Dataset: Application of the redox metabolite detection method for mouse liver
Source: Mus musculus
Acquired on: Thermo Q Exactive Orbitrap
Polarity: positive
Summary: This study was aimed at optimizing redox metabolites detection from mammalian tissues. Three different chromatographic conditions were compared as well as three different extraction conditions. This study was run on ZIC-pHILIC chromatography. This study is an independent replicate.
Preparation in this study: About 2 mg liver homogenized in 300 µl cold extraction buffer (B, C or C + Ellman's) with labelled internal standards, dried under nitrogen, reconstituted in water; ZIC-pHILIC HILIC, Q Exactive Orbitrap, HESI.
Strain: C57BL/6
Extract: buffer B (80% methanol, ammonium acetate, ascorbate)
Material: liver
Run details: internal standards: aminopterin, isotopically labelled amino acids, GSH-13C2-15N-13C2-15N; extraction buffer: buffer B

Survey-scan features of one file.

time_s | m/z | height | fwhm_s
546 | 876.108 | 3.3e5 | 12
546 | 127.019 | 3.2e5 | 16
548 | 126.022 | 8.2e7 | 19
548 | 773.076 | 8.1e5 | 24
548 | 376.050 | 6.4e5 | 18
548 | 147.070 | 6.0e5 | 10
548 | 167.048 | 4.9e5 | 18
549 | 251.036 | 4.4e6 | 15
549 | 146.092 | 4.0e6 | 6
549 | 501.066 | 1.4e6 | 16
549 | 626.080 | 9.9e5 | 15
549 | 148.004 | 7.5e5 | 31
549 | 143.048 | 4.5e5 | 18
549 | 751.094 | 4.4e5 | 13
551 | 523.048 | 6.5e5 | 28
551 | 147.083 | 6.0e5 | 13
551 | 130.055 | 5.1e5 | 15
551 | 398.033 | 4.7e5 | 28
551 | 131.047 | 3.1e5 | 18
552 | 148.073 | 8.2e5 | 18
554 | 147.076 | 1.0e8 | 19
554 | 130.050 | 8.7e7 | 19
555 | 84.044 | 3.6e6 | 16
555 | 332.561 | 2.6e6 | 15
555 | 101.071 | 1.1e6 | 18
555 | 542.068 | 6.7e5 | 13
555 | 102.128 | 4.0e5 | 149
555 | 345.077 | 4.0e5 | 13
557 | 664.116 | 1.5e7 | 15
557 | 74.096 | 1.1e7 | 12
557 | 146.092 | 8.5e6 | 13
557 | 123.055 | 2.6e6 | 16
557 | 118.086 | 9.5e5 | 15
557 | 171.076 | 9.1e5 | 18
557 | 73.790 | 4.7e5 | 13
557 | 130.056 | 4.2e5 | 15
557 | 204.123 | 3.9e5 | 13
557 | 73.789 | 3.4e5 | 13
560 | 251.069 | 1.7e6 | 15
560 | 169.058 | 1.4e6 | 12
560 | 190.071 | 1.4e6 | 13
561 | 261.144 | 1.1e7 | 13
561 | 74.096 | 9.3e6 | 18
561 | 189.123 | 1.3e6 | 15
561 | 147.095 | 4.9e5 | 13
561 | 172.060 | 3.7e5 | 15
561 | 686.097 | 3.1e5 | 13
561 | 146.165 | 3.0e5 | 39
563 | 84.044 | 2.2e6 | 10
563 | 130.159 | 8.3e5 | 101
563 | 133.061 | 6.6e5 | 18
567 | 288.074 | 1.9e6 | 18
567 | 308.076 | 9.1e5 | 12
569 | 90.055 | 1.1e6 | 12
569 | 308.115 | 3.8e5 | 15
570 | 595.159 | 5.0e5 | 12
572 | 308.091 | 1.4e8 | 15
572 | 615.174 | 2.9e6 | 13
572 | 179.048 | 1.7e6 | 15
572 | 233.059 | 7.8e5 | 15
572 | 76.022 | 5.1e5 | 15
573 | 162.022 | 3.3e5 | 16
573 | 653.121 | 3.2e5 | 15
575 | 637.157 | 1.3e6 | 16
575 | 194.058 | 1.1e6 | 15
575 | 102.055 | 3.1e5 | 7
576 | 659.139 | 4.2e5 | 13
576 | 308.105 | 4.1e5 | 18
578 | 330.072 | 1.2e7 | 21
578 | 346.046 | 1.8e6 | 21
578 | 104.071 | 1.4e6 | 15
578 | 168.044 | 3.0e5 | 19
579 | 114.091 | 7.5e5 | 12
579 | 352.054 | 5.1e5 | 13
581 | 148.060 | 1.9e7 | 14
581 | 74.096 | 8.3e6 | 15
581 | 212.095 | 2.2e6 | 226
581 | 152.049 | 7.0e5 | 15
581 | 106.050 | 5.8e5 | 12
581 | 102.055 | 5.7e5 | 12
581 | 76.039 | 4.6e5 | 15
582 | 222.079 | 1.4e6 | 12
584 | 118.086 | 4.8e5 | 21
585 | 238.045 | 6.7e5 | 12
587 | 399.144 | 9.1e6 | 11
587 | 216.063 | 2.1e6 | 17
587 | 206.055 | 1.4e6 | 12
587 | 118.061 | 5.0e5 | 17
587 | 249.108 | 4.3e5 | 17
587 | 425.044 | 3.8e5 | 17
588 | 582.061 | 4.0e5 | 12
588 | 184.062 | 3.5e5 | 13
590 | 560.078 | 2.8e6 | 13
590 | 367.139 | 2.1e6 | 9
590 | 184.080 | 4.2e5 | 16
591 | 74.096 | 7.6e6 | 6
591 | 262.050 | 2.9e6 | 16
591 | 378.068 | 1.0e6 | 10
591 | 144.065 | 3.3e5 | 19
593 | 184.073 | 1.1e8 | 15
593 | 162.076 | 9.0e5 | 16
593 | 125.000 | 4.4e5 | 15
593 | 185.071 | 3.5e5 | 16
594 | 134.045 | 7.3e5 | 15
596 | 74.096 | 6.6e6 | 4
596 | 98.984 | 2.6e6 | 13
596 | 176.103 | 1.4e6 | 17
596 | 367.016 | 7.6e5 | 11
596 | 306.058 | 3.1e5 | 9
597 | 173.021 | 1.2e7 | 15
597 | 195.003 | 3.4e6 | 15
597 | 333.140 | 1.8e6 | 11
597 | 345.034 | 1.7e6 | 11
597 | 159.076 | 1.3e6 | 17
597 | 114.091 | 8.0e5 | 576
597 | 306.129 | 7.0e5 | 13
597 | 218.078 | 5.5e5 | 12
597 | 140.011 | 5.0e5 | 13
597 | 250.998 | 4.7e5 | 15
597 | 388.998 | 4.3e5 | 14
597 | 544.457 | 3.3e5 | 120
599 | 164.074 | 4.6e5 | 21
599 | 622.032 | 3.0e5 | 10
600 | 428.036 | 6.8e6 | 15
600 | 450.018 | 5.4e5 | 17
600 | 497.057 | 5.4e5 | 10
602 | 74.096 | 7.2e6 | 11
602 | 519.039 | 3.4e5 | 11
604 | 166.071 | 8.3e5 | 18
604 | 249.063 | 3.6e5 | 15
607 | 325.043 | 3.9e6 | 15
607 | 212.043 | 3.5e5 | 13
609 | 74.096 | 6.5e6 | 20
609 | 205.082 | 5.2e6 | 13
609 | 608.089 | 2.2e6 | 15
609 | 204.087 | 1.2e6 | 15
609 | 630.070 | 6.3e5 | 15
609 | 347.025 | 6.0e5 | 15
609 | 138.055 | 4.1e5 | 15
609 | 276.119 | 3.8e5 | 13
611 | 489.114 | 3.6e6 | 13
611 | 176.067 | 1.4e6 | 13
615 | 357.122 | 5.4e5 | 18
618 | 175.083 | 8.7e5 | 20
622 | 342.139 | 3.3e6 | 9
622 | 137.046 | 1.3e6 | 15
622 | 319.150 | 1.0e6 | 9
622 | 309.129 | 8.3e5 | 9
622 | 118.086 | 7.8e5 | 11
622 | 364.121 | 6.1e5 | 9
622 | 162.112 | 5.1e5 | 9
622 | 323.144 | 3.7e5 | 9
622 | 146.165 | 3.5e5 | 18
624 | 349.054 | 3.0e6 | 15
624 | 371.036 | 9.7e5 | 13
624 | 393.018 | 3.0e5 | 13
628 | 277.139 | 1.3e6 | 15
631 | 74.096 | 6.4e6 | 18
631 | 142.948 | 3.2e5 | 9
633 | 142.026 | 8.5e5 | 15
639 | 309.129 | 2.5e6 | 7
639 | 342.139 | 2.4e6 | 7
639 | 118.086 | 1.1e6 | 7
639 | 283.019 | 1.0e6 | 20
639 | 319.150 | 1.0e6 | 7
639 | 305.134 | 8.6e5 | 7
639 | 258.110 | 8.4e5 | 7
639 | 379.084 | 5.9e5 | 15
639 | 162.113 | 5.8e5 | 7
639 | 374.129 | 5.2e5 | 15
639 | 132.077 | 4.0e5 | 7
639 | 234.097 | 3.5e5 | 7
639 | 252.108 | 3.1e5 | 7
642 | 335.073 | 4.7e5 | 13
644 | 142.948 | 4.0e5 | 28
646 | 74.096 | 5.0e6 | 18
648 | 243.026 | 5.9e5 | 22
648 | 261.037 | 3.1e5 | 18
650 | 219.005 | 1.5e6 | 15
650 | 313.029 | 1.1e6 | 15
650 | 237.016 | 8.7e5 | 15
650 | 273.037 | 6.9e5 | 15
650 | 324.059 | 4.3e5 | 31
653 | 447.067 | 6.4e5 | 13
653 | 233.149 | 3.1e5 | 13
657 | 508.003 | 3.7e5 | 15
659 | 405.009 | 1.6e6 | 18
659 | 422.036 | 8.3e5 | 15
659 | 584.089 | 7.6e5 | 15
659 | 589.044 | 5.8e5 | 13
659 | 342.139 | 4.4e5 | 15
659 | 309.129 | 3.6e5 | 15
666 | 104.107 | 1.0e7 | 9
666 | 74.096 | 4.8e6 | 24
668 | 386.047 | 9.8e5 | 15
670 | 364.065 | 4.8e6 | 15
670 | 560.079 | 4.9e5 | 33
670 | 152.057 | 4.9e5 | 15
670 | 291.130 | 4.9e5 | 13
672 | 744.082 | 9.8e5 | 13
677 | 283.019 | 2.3e6 | 15
677 | 127.039 | 1.1e6 | 13
677 | 225.016 | 1.1e6 | 15
677 | 243.026 | 7.4e5 | 15
677 | 261.037 | 6.8e5 | 15
677 | 207.005 | 5.3e5 | 13
677 | 278.063 | 4.5e5 | 13
677 | 521.067 | 3.1e5 | 11
679 | 104.107 | 2.8e7 | 9
679 | 105.110 | 1.6e6 | 24
679 | 427.095 | 7.1e5 | 13
679 | 305.000 | 4.0e5 | 15
683 | 74.096 | 4.5e6 | 9
690 | 74.096 | 4.6e6 | 15
692 | 142.948 | 3.5e5 | 26
694 | 128.954 | 4.2e5 | 22
703 | 74.096 | 4.4e6 | 18
703 | 342.139 | 5.7e5 | 9
703 | 265.111 | 5.4e5 | 37
705 | 184.073 | 4.4e5 | 24
705 | 242.642 | 3.0e5 | 20
705 | 657.123 | 3.0e5 | 20
707 | 635.141 | 3.0e6 | 15
707 | 651.108 | 3.2e5 | 18
710 | 613.158 | 1.8e7 | 13
710 | 307.083 | 2.0e6 | 13
710 | 308.091 | 6.5e5 | 18
712 | 711.126 | 3.4e5 | 11
716 | 74.097 | 3.1e6 | 9
720 | 203.150 | 1.2e6 | 22
720 | 128.953 | 3.6e5 | 9
734 | 74.096 | 4.2e6 | 9
734 | 130.159 | 4.5e5 | 20
740 | 128.954 | 6.4e5 | 15
749 | 130.159 | 4.7e5 | 13
751 | 298.187 | 9.6e5 | 24
766 | 133.097 | 9.7e5 | 11
771 | 189.160 | 3.1e6 | 18
771 | 115.087 | 5.9e5 | 22
773 | 74.096 | 4.3e6 | 22
773 | 116.071 | 1.8e6 | 22
773 | 130.159 | 4.4e5 | 376
777 | 191.139 | 3.3e5 | 24
786 | 74.097 | 2.8e6 | 9
795 | 128.954 | 7.6e5 | 77
806 | 161.128 | 8.0e5 | 24
815 | 74.096 | 4.4e6 | 13
828 | 74.096 | 3.2e6 | 19
839 | 130.086 | 2.5e6 | 10
844 | 118.086 | 4.8e5 | 32
847 | 147.113 | 5.7e6 | 22
848 | 130.086 | 3.1e6 | 17
848 | 191.077 | 4.3e5 | 22
856 | 246.181 | 4.7e6 | 23
856 | 74.096 | 4.4e6 | 32
873 | 137.071 | 1.2e6 | 33
874 | 74.096 | 4.5e6 | 11
874 | 118.086 | 5.3e5 | 14
882 | 74.096 | 4.1e6 | 17
883 | 175.119 | 9.4e5 | 27
885 | 128.954 | 7.2e5 | 48
889 | 185.127 | 4.9e5 | 23
894 | 128.954 | 7.5e5 | 12
897 | 74.097 | 3.8e6 | 6
906 | 128.954 | 7.2e5 | 11
915 | 74.096 | 5.6e6 | 11
919 | 128.954 | 7.1e5 | 12
928 | 128.954 | 7.6e5 | 12
942 | 128.954 | 7.3e5 | 11
947 | 342.139 | 8.0e5 | 5
947 | 364.121 | 6.1e5 | 5
951 | 128.954 | 7.1e5 | 12
954 | 118.086 | 1.2e6 | 6
954 | 342.139 | 8.0e5 | 6
954 | 364.121 | 4.9e5 | 6
954 | 162.113 | 3.5e5 | 6
954 | 319.150 | 3.5e5 | 6
959 | 74.097 | 3.3e6 | 11
962 | 128.954 | 7.0e5 | 32
971 | 74.097 | 4.7e6 | 24
971 | 139.123 | 3.7e5 | 68
981 | 118.086 | 1.2e6 | 6
981 | 342.139 | 8.7e5 | 6
981 | 364.121 | 5.2e5 | 6
981 | 319.150 | 3.8e5 | 6
981 | 162.113 | 3.2e5 | 6
983 | 74.097 | 3.6e6 | 9
1014 | 342.139 | 5.3e5 | 6
1014 | 319.150 | 3.3e5 | 6
1016 | 74.097 | 4.8e6 | 18
1016 | 113.107 | 3.3e5 | 115
1030 | 74.097 | 3.8e6 | 8
1067 | 128.954 | 5.8e5 | 20
1087 | 113.107 | 3.0e5 | 9
1096 | 74.096 | 3.6e6 | 23
1102 | 139.123 | 4.6e5 | 175
1105 | 74.096 | 3.8e6 | 21
1105 | 113.107 | 3.8e5 | 21
1134 | 74.096 | 3.4e6 | 9
1134 | 113.107 | 4.1e5 | 11
1137 | 128.954 | 1.2e6 | 38
1144 | 128.954 | 1.4e6 | 12
1147 | 74.097 | 3.9e6 | 33
1155 | 113.107 | 3.9e5 | 32
1167 | 128.954 | 4.4e6 | 17
1170 | 74.097 | 3.6e6 | 11
1170 | 139.123 | 5.0e5 | 35
1177 | 114.091 | 5.8e5 | 24
1179 | 128.954 | 5.4e6 | 14
1180 | 486.839 | 3.3e5 | 35
1186 | 128.954 | 5.6e6 | 17
1186 | 234.918 | 1.4e6 | 42
1186 | 274.910 | 1.4e6 | 39
1186 | 340.882 | 7.0e5 | 38
1186 | 168.946 | 6.6e5 | 44
1186 | 380.874 | 5.6e5 | 38
1186 | 446.846 | 5.1e5 | 35
1186 | 552.811 | 3.2e5 | 33
1189 | 113.107 | 4.1e5 | 75
1192 | 144.927 | 3.0e5 | 9
1195 | 139.123 | 4.5e5 | 20
1197 | 74.097 | 3.7e6 | 24
1202 | 290.884 | 3.3e5 | 12
1203 | 250.892 | 4.2e5 | 14
1205 | 74.097 | 2.6e6 | 12
1205 | 144.928 | 1.8e6 | 17
1208 | 266.865 | 3.3e5 | 12
1211 | 94.930 | 3.8e5 | 8
1212 | 282.839 | 4.1e5 | 15
1215 | 139.123 | 4.4e5 | 38
1232 | 176.875 | 4.1e6 | 42
1236 | 74.097 | 2.4e6 | 11
1239 | 178.873 | 9.3e5 | 39
1239 | 314.787 | 5.6e5 | 35
1241 | 94.930 | 9.0e5 | 27
1250 | 113.107 | 3.6e5 | 8
